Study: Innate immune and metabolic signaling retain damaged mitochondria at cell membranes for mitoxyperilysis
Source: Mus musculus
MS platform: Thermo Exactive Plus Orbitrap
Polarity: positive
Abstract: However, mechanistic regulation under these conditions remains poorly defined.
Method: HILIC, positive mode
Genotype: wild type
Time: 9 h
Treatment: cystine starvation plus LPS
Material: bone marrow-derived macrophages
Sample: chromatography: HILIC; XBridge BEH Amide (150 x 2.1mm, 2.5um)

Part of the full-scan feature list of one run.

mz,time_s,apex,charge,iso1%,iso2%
137.0581,709,3.2e5,-,-,-
273.2163,709,2.8e5,-,-,-
565.3106,709,2.6e5,-,-,-
581.3066,711,2.0e6,1,28,-
599.3173,711,7.3e5,1,30,-
187.1261,711,5.2e5,-,-,-
297.2888,711,2.9e5,-,-,-
316.2105,711,2.2e5,-,-,-
338.2788,713,2.1e6,1,17,-
281.2213,713,1.6e6,1,18,-
587.3536,713,1.3e6,1,22,-
183.1488,713,8.7e5,-,-,-
556.3953,713,6.8e5,-,-,-
138.1274,713,5.0e5,-,-,-
364.1410,713,4.2e5,1,19,-
205.1542,713,4.0e5,-,-,-
279.0998,713,4.0e5,-,-,-
179.1063,713,2.8e5,-,-,-
118.1224,713,2.3e5,-,-,-
362.7575,713,2.2e5,-,-,-
137.0278,713,2.1e5,-,-,-
313.1534,716,1.7e6,1,16,-
226.1795,716,1.6e6,-,-,-
159.0274,716,1.1e6,-,-,-
272.0992,716,6.8e5,-,-,-
190.1586,716,5.3e5,-,-,-
182.1033,716,2.7e5,-,-,-
137.0613,716,2.7e5,-,-,-
90.0629,716,2.6e5,-,-,-
155.1539,716,2.2e5,-,-,-
119.0350,718,7.6e5,-,-,-
137.0887,718,7.3e5,-,-,-
585.3380,718,6.8e5,1,32,-
245.0760,718,6.1e5,-,-,-
245.1892,718,3.1e5,-,-,-
182.0727,718,2.2e5,-,-,-
251.1052,718,2.1e5,-,-,-
555.2909,721,4.2e5,1,31,-
584.4265,721,2.8e5,-,-,-
199.1801,721,2.4e5,-,-,-
